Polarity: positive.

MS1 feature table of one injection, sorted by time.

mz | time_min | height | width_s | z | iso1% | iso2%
461.187 | 11.13 | 1.6e1 | 4 | - | - | -
112.967 | 11.13 | 1.0e1 | 6 | - | - | -
648.162 | 11.13 | 1.0e1 | 4 | - | - | -
560.167 | 11.14 | 1.7e1 | 3 | - | - | -
182.984 | 11.14 | 1.5e1 | 4 | - | - | -
494.313 | 11.14 | 7.1e0 | 3 | - | - | -
469.237 | 11.15 | 4.7e1 | 3 | - | - | -
528.244 | 11.15 | 1.6e1 | 5 | - | - | -
165.982 | 11.15 | 1.4e1 | 7 | - | - | -
243.878 | 11.18 | 1.0e1 | 4 | - | - | -
139.987 | 11.20 | 3.2e1 | 5 | - | - | -
184.983 | 11.20 | 2.4e1 | 4 | - | - | -
112.515 | 11.21 | 1.5e1 | 15 | - | - | -
141.966 | 11.22 | 4.1e1 | 5 | - | - | -
140.998 | 11.22 | 2.1e1 | 6 | - | - | -
241.882 | 11.22 | 1.8e1 | 5 | - | - | -
117.957 | 11.22 | 1.1e1 | 11 | - | - | -
140.955 | 11.22 | 1.0e1 | 3 | - | - | -
137.960 | 11.22 | 6.7e0 | 4 | - | - | -
130.008 | 11.23 | 1.2e1 | 9 | - | - | -
392.180 | 11.23 | 9.1e0 | 5 | - | - | -
460.274 | 11.24 | 1.2e1 | 3 | - | - | -
126.961 | 11.24 | 1.0e1 | 4 | - | - | -
144.977 | 11.24 | 8.7e0 | 6 | - | - | -
1015.037 | 11.25 | 2.4e1 | 4 | - | - | -
1352.396 | 11.25 | 1.3e1 | 3 | - | - | -
287.123 | 11.26 | 1.2e1 | 4 | - | - | -
139.991 | 11.26 | 4.2e1 | 7 | - | - | -
1018.536 | 11.26 | 1.2e1 | 5 | 2 | 133 | -
287.626 | 11.27 | 3.2e1 | 4 | - | - | -
278.623 | 11.28 | 1.8e1 | 4 | - | - | -
182.963 | 11.28 | 1.8e1 | 4 | - | - | -
523.164 | 11.28 | 1.1e1 | 3 | - | - | -
1014.790 | 11.29 | 4.2e1 | 4 | - | - | -
619.256 | 11.29 | 3.9e1 | 5 | - | - | -
597.307 | 11.29 | 2.0e1 | 4 | - | - | -
1018.782 | 11.29 | 1.7e1 | 5 | - | - | -
1353.039 | 11.29 | 1.5e1 | 6 | - | - | -
1358.048 | 11.29 | 1.4e1 | 4 | - | - | -
145.951 | 11.29 | 1.1e1 | 5 | - | - | -
335.162 | 11.29 | 1.1e1 | 5 | - | - | -
412.203 | 11.30 | 3.8e1 | 6 | - | - | -
1014.547 | 11.30 | 2.1e1 | 6 | - | - | -
165.989 | 11.30 | 1.6e1 | 4 | - | - | -
1357.742 | 11.30 | 1.3e1 | 5 | - | - | -
601.264 | 11.31 | 3.7e1 | 4 | - | - | -
1028.780 | 11.31 | 1.0e1 | 4 | - | - | -
130.968 | 11.31 | 3.1e1 | 5 | - | - | -
114.017 | 11.31 | 6.9e0 | 3 | - | - | -
142.988 | 11.32 | 1.2e1 | 4 | - | - | -
101.071 | 11.34 | 1.1e1 | 4 | - | - | -
575.206 | 11.34 | 8.1e0 | 5 | - | - | -
532.344 | 11.35 | 4.6e1 | 3 | - | - | -
159.965 | 11.35 | 1.0e1 | 6 | - | - | -
440.269 | 11.35 | 8.1e0 | 4 | - | - | -
143.963 | 11.36 | 2.3e1 | 5 | - | - | -
570.231 | 11.36 | 1.4e1 | 4 | - | - | -
546.364 | 11.37 | 3.2e1 | 5 | - | - | -
128.951 | 11.37 | 3.2e1 | 21 | - | - | -
158.005 | 11.37 | 2.4e1 | 5 | - | - | -
553.284 | 11.37 | 1.6e1 | 4 | - | - | -
171.993 | 11.37 | 9.8e0 | 6 | - | - | -
337.277 | 11.37 | 4.5e1 | 5 | - | - | -
568.223 | 11.37 | 4.2e1 | 4 | - | - | -
560.371 | 11.37 | 2.9e1 | 4 | - | - | -
515.316 | 11.37 | 1.8e1 | 3 | - | - | -
241.887 | 11.37 | 1.6e1 | 5 | - | - | -
524.282 | 11.38 | 3.0e1 | 3 | - | - | -
286.117 | 11.38 | 1.8e1 | 4 | - | - | -
356.293 | 11.38 | 8.1e0 | 3 | - | - | -
113.016 | 11.39 | 1.9e1 | 7 | - | - | -
504.293 | 11.39 | 7.1e0 | 4 | - | - | -
143.958 | 11.41 | 2.3e1 | 4 | - | - | -
165.985 | 11.41 | 9.1e0 | 3 | - | - | -
139.990 | 11.42 | 3.4e1 | 4 | - | - | -
184.988 | 11.42 | 2.6e1 | 8 | - | - | -
159.959 | 11.42 | 7.1e0 | 3 | - | - | -
130.965 | 11.43 | 2.3e1 | 6 | - | - | -
111.522 | 11.43 | 1.8e1 | 4 | - | - | -
100.013 | 11.43 | 1.0e1 | 6 | - | - | -
110.018 | 11.44 | 3.7e1 | 40 | - | - | -
130.007 | 11.44 | 9.7e0 | 6 | - | - | -
163.983 | 11.44 | 6.1e0 | 4 | - | - | -
141.964 | 11.45 | 5.2e1 | 9 | - | - | -
110.016 | 11.45 | 3.2e1 | 4 | - | - | -
101.071 | 11.45 | 1.3e1 | 4 | - | - | -
186.967 | 11.46 | 3.3e1 | 5 | - | - | -
467.124 | 11.46 | 2.7e1 | 3 | - | - | -
558.162 | 11.47 | 5.1e1 | 5 | - | - | -
559.175 | 11.47 | 4.9e1 | 4 | - | - | -
241.194 | 11.47 | 2.2e1 | 5 | - | - | -
1011.516 | 11.48 | 3.6e1 | 3 | - | - | -
983.530 | 11.48 | 3.5e1 | 4 | - | - | -
471.139 | 11.48 | 3.0e1 | 5 | - | - | -
563.176 | 11.48 | 2.6e1 | 6 | - | - | -
984.533 | 11.48 | 4.7e1 | 5 | - | - | -
337.271 | 11.48 | 3.5e1 | 4 | - | - | -
300.972 | 11.48 | 2.2e1 | 5 | - | - | -
112.964 | 11.48 | 1.0e1 | 5 | - | - | -
561.173 | 11.49 | 4.7e1 | 6 | - | - | -
560.176 | 11.49 | 4.3e1 | 7 | - | - | -
1069.443 | 11.49 | 1.0e1 | 3 | - | - | -
509.270 | 11.50 | 1.0e1 | 4 | - | - | -
472.148 | 11.50 | 1.0e1 | 5 | - | - | -
226.938 | 11.50 | 7.1e0 | 3 | - | - | -
577.206 | 11.51 | 2.6e1 | 4 | - | - | -
117.960 | 11.51 | 1.1e1 | 3 | - | - | -
130.966 | 11.53 | 2.1e1 | 4 | - | - | -
287.626 | 11.53 | 3.8e1 | 5 | 2 | 42 | -
548.288 | 11.53 | 2.5e1 | 3 | - | - | -
574.243 | 11.53 | 1.6e1 | 3 | - | - | -
522.565 | 11.53 | 1.1e1 | 6 | - | - | -
156.996 | 11.53 | 7.8e0 | 4 | - | - | -
619.252 | 11.54 | 3.0e1 | 5 | - | - | -
547.291 | 11.54 | 2.7e1 | 3 | - | - | -
169.977 | 11.54 | 1.0e1 | 4 | - | - | -
289.632 | 11.54 | 9.1e0 | 4 | - | - | -
240.103 | 11.55 | 2.1e1 | 4 | - | - | -
546.785 | 11.55 | 2.0e1 | 4 | - | - | -
412.209 | 11.56 | 4.6e1 | 5 | - | - | -
140.959 | 11.56 | 1.1e1 | 3 | - | - | -
596.307 | 11.57 | 3.3e1 | 4 | - | - | -
637.203 | 11.57 | 2.8e1 | 4 | - | - | -
182.971 | 11.57 | 2.3e1 | 4 | - | - | -
632.197 | 11.58 | 3.2e1 | 4 | - | - | -
634.208 | 11.58 | 1.9e1 | 2 | - | - | -
453.240 | 11.58 | 1.8e1 | 3 | - | - | -
145.954 | 11.58 | 1.2e1 | 5 | - | - | -
582.279 | 11.59 | 7.1e0 | 5 | - | - | -
143.963 | 11.59 | 2.8e1 | 6 | - | - | -
144.987 | 11.60 | 8.1e0 | 5 | - | - | -
515.313 | 11.61 | 3.4e1 | 3 | - | - | -
1082.519 | 11.61 | 1.1e1 | 5 | - | - | -
137.967 | 11.61 | 9.4e0 | 5 | - | - | -
1147.520 | 11.61 | 8.1e0 | 3 | - | - | -
497.308 | 11.62 | 5.3e1 | 5 | - | - | -
539.286 | 11.62 | 2.8e1 | 4 | - | - | -
553.278 | 11.62 | 2.5e1 | 3 | 1 | 40 | -
286.128 | 11.62 | 2.1e1 | 4 | - | - | -
229.138 | 11.62 | 1.7e1 | 4 | - | - | -
407.181 | 11.62 | 1.6e1 | 6 | - | - | -
571.235 | 11.63 | 3.3e1 | 3 | - | - | -
544.264 | 11.63 | 2.7e1 | 3 | 2 | 41 | -
309.023 | 11.63 | 2.1e1 | 5 | - | - | -
117.956 | 11.63 | 9.1e0 | 4 | - | - | -
355.282 | 11.64 | 2.6e1 | 4 | - | - | -
570.234 | 11.64 | 2.1e1 | 4 | - | - | -
113.017 | 11.64 | 1.8e1 | 9 | - | - | -
1052.628 | 11.64 | 1.7e1 | 3 | - | - | -
101.072 | 11.64 | 1.3e1 | 7 | - | - | -
516.315 | 11.64 | 9.1e0 | 3 | - | - | -
286.618 | 11.64 | 8.1e0 | 4 | - | - | -
572.228 | 11.64 | 1.0e1 | 5 | - | - | -
153.983 | 11.64 | 7.1e0 | 2 | - | - | -
130.008 | 11.66 | 1.0e1 | 9 | - | - | -
581.306 | 11.66 | 1.0e1 | 3 | - | - | -
128.952 | 11.68 | 2.8e1 | 6 | - | - | -
158.000 | 11.68 | 1.6e1 | 6 | - | - | -
101.508 | 11.68 | 1.0e1 | 8 | - | - | -
101.064 | 11.68 | 9.5e0 | 8 | - | - | -
243.890 | 11.68 | 8.6e0 | 10 | - | - | -
338.271 | 11.69 | 3.9e1 | 4 | - | - | -
619.283 | 11.69 | 2.4e1 | 4 | - | - | -
110.515 | 11.70 | 7.1e0 | 11 | - | - | -
144.982 | 11.72 | 9.1e0 | 6 | - | - | -
241.889 | 11.73 | 1.8e1 | 4 | - | - | -
137.975 | 11.73 | 9.1e0 | 4 | - | - | -
140.956 | 11.73 | 7.6e0 | 5 | - | - | -
100.010 | 11.74 | 9.1e0 | 5 | - | - | -
281.236 | 11.74 | 8.1e0 | 3 | - | - | -
350.150 | 11.76 | 1.3e1 | 4 | - | - | -
144.985 | 11.78 | 8.6e0 | 6 | - | - | -
1103.801 | 11.79 | 2.2e1 | 7 | - | - | -
101.070 | 11.79 | 1.4e1 | 5 | - | - | -
280.232 | 11.80 | 3.0e1 | 4 | - | - | -
100.014 | 11.80 | 1.0e1 | 4 | - | - | -
101.506 | 11.80 | 9.1e0 | 4 | - | - | -
1104.040 | 11.80 | 1.9e1 | 6 | - | - | -
1117.040 | 11.80 | 7.1e0 | 3 | - | - | -
130.967 | 11.81 | 1.9e1 | 10 | - | - | -
169.986 | 11.81 | 7.1e0 | 5 | - | - | -
1102.794 | 11.82 | 2.6e1 | 5 | - | - | -
1103.316 | 11.82 | 2.4e1 | 6 | - | - | -
143.961 | 11.82 | 2.3e1 | 14 | - | - | -
1115.049 | 11.82 | 1.4e1 | 4 | - | - | -
110.016 | 11.83 | 3.2e1 | 3 | - | - | -
182.975 | 11.84 | 3.0e1 | 4 | - | - | -
141.984 | 11.84 | 2.3e1 | 5 | - | - | -
223.992 | 11.84 | 1.3e1 | 5 | - | - | -
1116.792 | 11.86 | 8.1e0 | 4 | - | - | -
141.958 | 11.86 | 4.0e1 | 6 | - | - | -
111.982 | 11.86 | 1.4e1 | 5 | - | - | -
748.496 | 11.86 | 1.1e1 | 3 | - | - | -
140.995 | 11.87 | 1.6e1 | 5 | - | - | -
113.013 | 11.87 | 1.5e1 | 4 | - | - | -
471.244 | 11.88 | 5.0e1 | 7 | - | - | -
271.053 | 11.88 | 7.9e0 | 4 | - | - | -
490.256 | 11.89 | 2.7e1 | 4 | - | - | -
463.225 | 11.89 | 7.1e0 | 4 | - | - | -
507.267 | 11.90 | 5.2e1 | 5 | 1 | 31 | -
128.953 | 11.90 | 2.6e1 | 11 | - | - | -
490.269 | 11.90 | 2.4e1 | 5 | - | - | -
529.255 | 11.90 | 1.9e1 | 5 | - | - | -
113.964 | 11.91 | 4.7e1 | 76 | - | - | -
186.970 | 11.91 | 3.0e1 | 5 | - | - | -
336.269 | 11.91 | 2.2e1 | 4 | - | - | -
158.001 | 11.91 | 1.7e1 | 9 | - | - | -
159.970 | 11.91 | 1.0e1 | 7 | - | - | -
141.963 | 11.91 | 4.9e1 | 10 | - | - | -
130.967 | 11.91 | 2.1e1 | 4 | - | - | -
154.973 | 11.91 | 1.6e1 | 2 | - | - | -
111.519 | 11.92 | 3.3e1 | 40 | - | - | -
143.965 | 11.93 | 3.4e1 | 4 | - | - | -
115.965 | 11.93 | 3.2e1 | 33 | - | - | -
241.887 | 11.94 | 1.7e1 | 5 | - | - | -
142.997 | 11.94 | 1.1e1 | 3 | - | - | -
459.336 | 11.94 | 9.1e0 | 5 | - | - | -
243.881 | 11.95 | 1.2e1 | 5 | - | - | -
433.234 | 11.96 | 2.8e1 | 4 | - | - | -
101.505 | 11.97 | 1.1e1 | 5 | - | - | -
101.064 | 11.97 | 7.8e0 | 5 | - | - | -
140.953 | 11.97 | 6.7e0 | 5 | - | - | -
109.516 | 11.97 | 7.5e0 | 3 | - | - | -
547.381 | 11.97 | 7.1e0 | 5 | - | - | -
616.449 | 11.98 | 2.7e1 | 6 | - | - | -
556.434 | 11.98 | 1.1e1 | 3 | - | - | -
622.407 | 11.98 | 7.1e0 | 4 | - | - | -
572.436 | 12.00 | 5.0e1 | 7 | - | - | -
141.958 | 12.00 | 3.3e1 | 6 | - | - | -
101.510 | 12.00 | 8.1e0 | 3 | - | - | -
153.951 | 12.00 | 6.1e0 | 4 | - | - | -
533.357 | 12.01 | 2.6e1 | 4 | - | - | -
578.390 | 12.02 | 8.1e0 | 3 | - | - | -
130.967 | 12.02 | 2.2e1 | 24 | - | - | -
459.334 | 12.02 | 2.2e1 | 9 | - | - | -
112.965 | 12.02 | 9.7e0 | 5 | - | - | -
454.372 | 12.03 | 4.2e1 | 4 | - | - | -
512.411 | 12.03 | 2.3e1 | 6 | - | - | -
511.373 | 12.03 | 2.2e1 | 5 | - | - | -
156.988 | 12.03 | 1.2e1 | 4 | - | - | -
100.011 | 12.03 | 1.1e1 | 6 | - | - | -
101.010 | 12.03 | 8.1e0 | 10 | - | - | -
116.974 | 12.04 | 6.8e0 | 3 | - | - | -
139.988 | 12.05 | 5.3e1 | 35 | - | - | -
125.964 | 12.05 | 9.1e0 | 7 | - | - | -
291.249 | 12.06 | 4.8e1 | 5 | - | - | -
468.387 | 12.06 | 4.6e1 | 5 | - | - | -
158.002 | 12.06 | 1.8e1 | 5 | - | - | -
110.516 | 12.06 | 9.1e0 | 3 | - | - | -
108.967 | 12.07 | 6.1e0 | 3 | - | - | -
113.015 | 12.08 | 1.9e1 | 8 | - | - | -
117.960 | 12.08 | 1.3e1 | 5 | - | - | -
130.009 | 12.08 | 1.1e1 | 8 | - | - | -
415.219 | 12.08 | 9.1e0 | 3 | - | - | -
586.441 | 12.08 | 7.1e0 | 6 | - | - | -
100.508 | 12.09 | 4.7e1 | 60 | - | - | -
411.359 | 12.10 | 2.0e1 | 3 | - | - | -
100.013 | 12.10 | 1.3e1 | 18 | - | - | -
143.961 | 12.12 | 3.7e1 | 13 | - | - | -
165.984 | 12.13 | 2.1e1 | 3 | - | - | -
169.979 | 12.13 | 1.0e1 | 7 | - | - | -
241.883 | 12.13 | 2.3e1 | 4 | - | - | -
528.415 | 12.14 | 9.1e0 | 2 | - | - | -
117.962 | 12.15 | 1.1e1 | 3 | - | - | -
165.988 | 12.16 | 2.3e1 | 2 | - | - | -
597.302 | 12.17 | 4.4e1 | 6 | - | - | -
380.339 | 12.17 | 3.0e1 | 5 | - | - | -
651.215 | 12.17 | 1.3e1 | 4 | - | - | -
371.276 | 12.18 | 3.0e1 | 3 | - | - | -
101.072 | 12.19 | 1.2e1 | 4 | - | - | -
357.253 | 12.19 | 1.0e1 | 3 | - | - | -
598.282 | 12.19 | 2.4e1 | 5 | - | - | -
305.273 | 12.19 | 1.0e1 | 4 | - | - | -
141.959 | 12.20 | 3.2e1 | 4 | - | - | -
184.986 | 12.21 | 4.1e1 | 12 | - | - | -
595.251 | 12.22 | 1.4e1 | 4 | - | - | -
110.018 | 12.24 | 3.8e1 | 42 | - | - | -
156.989 | 12.24 | 1.7e1 | 2 | - | - | -
101.076 | 12.24 | 8.8e0 | 4 | - | - | -
111.523 | 12.24 | 2.5e1 | 3 | - | - | -
153.960 | 12.24 | 1.1e1 | 4 | - | - | -
489.345 | 12.24 | 7.1e0 | 4 | - | - | -
488.365 | 12.26 | 1.0e1 | 4 | - | - | -
101.009 | 12.26 | 8.1e0 | 4 | - | - | -
424.356 | 12.26 | 8.1e0 | 4 | - | - | -
137.960 | 12.26 | 7.1e0 | 2 | - | - | -
125.966 | 12.27 | 8.1e0 | 3 | - | - | -
336.261 | 12.27 | 8.1e0 | 4 | - | - | -
184.984 | 12.28 | 3.4e1 | 2 | - | - | -
143.963 | 12.28 | 3.2e1 | 3 | - | - | -
371.281 | 12.28 | 2.0e1 | 4 | - | - | -
117.963 | 12.28 | 1.3e1 | 7 | - | - | -
159.966 | 12.28 | 8.1e0 | 4 | - | - | -
335.269 | 12.29 | 2.5e1 | 3 | - | - | -
110.519 | 12.29 | 8.1e0 | 3 | - | - | -
130.001 | 12.30 | 8.1e0 | 4 | - | - | -
277.203 | 12.30 | 1.2e1 | 5 | - | - | -
145.956 | 12.31 | 1.5e1 | 3 | - | - | -
101.506 | 12.31 | 8.1e0 | 7 | - | - | -
154.990 | 12.34 | 2.2e1 | 3 | - | - | -
142.993 | 12.34 | 1.3e1 | 10 | - | - | -
110.514 | 12.34 | 9.1e0 | 3 | - | - | -
171.993 | 12.34 | 7.1e0 | 3 | - | - | -
184.990 | 12.35 | 4.1e1 | 4 | - | - | -
128.955 | 12.35 | 2.3e1 | 5 | - | - | -
415.231 | 12.35 | 1.4e1 | 3 | - | - | -
115.965 | 12.36 | 2.9e1 | 21 | - | - | -
335.256 | 12.37 | 4.2e1 | 9 | - | - | -
158.003 | 12.37 | 1.7e1 | 9 | - | - | -
241.882 | 12.38 | 2.3e1 | 8 | - | - | -
100.010 | 12.39 | 1.6e1 | 11 | - | - | -
140.957 | 12.39 | 1.0e1 | 4 | - | - | -
159.969 | 12.39 | 9.1e0 | 4 | - | - | -
153.960 | 12.39 | 9.1e0 | 4 | - | - | -
158.962 | 12.40 | 5.2e1 | 16 | - | - | -
114.017 | 12.41 | 7.1e0 | 3 | - | - | -
410.334 | 12.43 | 8.1e0 | 4 | - | - | -
158.000 | 12.44 | 2.4e1 | 8 | - | - | -
130.968 | 12.44 | 2.0e1 | 8 | - | - | -
169.974 | 12.44 | 7.1e0 | 8 | - | - | -
101.068 | 12.46 | 1.4e1 | 5 | - | - | -
178.995 | 12.46 | 1.0e1 | 4 | - | - | -
284.912 | 12.46 | 8.9e0 | 9 | - | - | -
145.953 | 12.46 | 1.5e1 | 4 | - | - | -
156.987 | 12.46 | 1.3e1 | 3 | - | - | -
117.961 | 12.46 | 1.2e1 | 2 | - | - | -
313.910 | 12.47 | 8.1e0 | 6 | - | - | -
125.964 | 12.47 | 7.1e0 | 4 | - | - | -
128.955 | 12.49 | 1.8e1 | 2 | - | - | -
245.884 | 12.49 | 1.1e1 | 7 | - | - | -
424.354 | 12.49 | 9.1e0 | 6 | - | - | -
600.483 | 12.50 | 1.3e1 | 4 | - | - | -
480.304 | 12.51 | 4.0e1 | 6 | - | - | -
137.967 | 12.51 | 2.1e1 | 6 | - | - | -
125.983 | 12.51 | 7.1e0 | 6 | - | - | -
337.266 | 12.51 | 6.1e0 | 3 | - | - | -
112.518 | 12.52 | 2.5e1 | 36 | - | - | -
412.200 | 12.52 | 9.1e0 | 5 | - | - | -
142.988 | 12.54 | 1.3e1 | 6 | - | - | -
117.961 | 12.55 | 1.5e1 | 13 | - | - | -
101.073 | 12.55 | 1.4e1 | 3 | - | - | -
101.507 | 12.55 | 1.0e1 | 10 | - | - | -
556.440 | 12.56 | 1.5e1 | 4 | - | - | -
184.984 | 12.57 | 4.4e1 | 16 | - | - | -
110.017 | 12.57 | 3.5e1 | 5 | - | - | -
117.965 | 12.57 | 1.4e1 | 7 | - | - | -
140.996 | 12.57 | 3.6e1 | 5 | - | - | -
149.019 | 12.58 | 2.0e1 | 4 | - | - | -
124.958 | 12.59 | 9.1e0 | 4 | - | - | -
100.506 | 12.60 | 4.0e1 | 8 | - | - | -
141.959 | 12.61 | 4.1e1 | 3 | - | - | -
241.883 | 12.61 | 2.7e1 | 9 | - | - | -
165.987 | 12.61 | 1.3e1 | 3 | - | - | -
140.958 | 12.61 | 1.2e1 | 4 | - | - | -
128.950 | 12.62 | 2.6e1 | 3 | - | - | -
149.022 | 12.63 | 3.1e1 | 4 | - | - | -
223.990 | 12.63 | 2.0e1 | 7 | - | - | -
137.964 | 12.63 | 1.5e1 | 5 | - | - | -
130.008 | 12.63 | 1.2e1 | 7 | - | - | -
495.381 | 12.63 | 9.5e0 | 5 | - | - | -
473.348 | 12.63 | 2.4e1 | 6 | - | - | -
128.955 | 12.63 | 1.7e1 | 4 | - | - | -
301.146 | 12.63 | 1.2e1 | 4 | - | - | -
111.982 | 12.63 | 1.1e1 | 5 | - | - | -
108.964 | 12.63 | 7.0e0 | 10 | - | - | -
469.394 | 12.64 | 1.2e1 | 3 | - | - | -
112.518 | 12.65 | 2.7e1 | 5 | - | - | -
380.348 | 12.65 | 6.6e0 | 6 | - | - | -
101.072 | 12.66 | 1.4e1 | 8 | - | - | -
110.019 | 12.68 | 2.9e1 | 11 | - | - | -
113.015 | 12.68 | 2.4e1 | 33 | - | - | -
241.889 | 12.68 | 2.2e1 | 8 | - | - | -
157.998 | 12.68 | 1.9e1 | 11 | - | - | -
117.957 | 12.68 | 1.5e1 | 11 | - | - | -
639.202 | 12.68 | 9.1e0 | 6 | - | - | -
468.392 | 12.69 | 2.4e1 | 7 | - | - | -
140.952 | 12.69 | 1.1e1 | 4 | - | - | -
366.378 | 12.69 | 9.1e0 | 5 | - | - | -
144.987 | 12.71 | 1.0e1 | 4 | - | - | -
517.361 | 12.73 | 9.1e0 | 3 | - | - | -
424.351 | 12.74 | 1.4e1 | 4 | - | - | -
284.909 | 12.74 | 1.2e1 | 3 | - | - | -
385.287 | 12.74 | 1.1e1 | 6 | - | - | -
429.318 | 12.75 | 3.5e1 | 6 | - | - | -
154.967 | 12.75 | 1.8e1 | 5 | - | - | -
113.963 | 12.76 | 3.2e1 | 6 | - | - | -
245.883 | 12.77 | 1.7e1 | 6 | - | - | -
178.993 | 12.77 | 1.0e1 | 4 | - | - | -
112.085 | 12.77 | 6.7e0 | 2 | - | - | -
137.961 | 12.78 | 1.5e1 | 7 | - | - | -
130.007 | 12.78 | 8.1e0 | 2 | - | - | -
241.885 | 12.79 | 2.4e1 | 11 | - | - | -
243.889 | 12.79 | 2.3e1 | 8 | - | - | -
165.986 | 12.79 | 2.2e1 | 7 | - | - | -
140.959 | 12.79 | 9.6e0 | 5 | - | - | -
138.972 | 12.80 | 9.1e0 | 5 | - | - | -
109.519 | 12.80 | 9.1e0 | 5 | - | - | -
108.962 | 12.80 | 7.1e0 | 6 | - | - | -
471.262 | 12.81 | 1.1e1 | 5 | - | - | -
429.315 | 12.82 | 3.2e1 | 5 | - | - | -
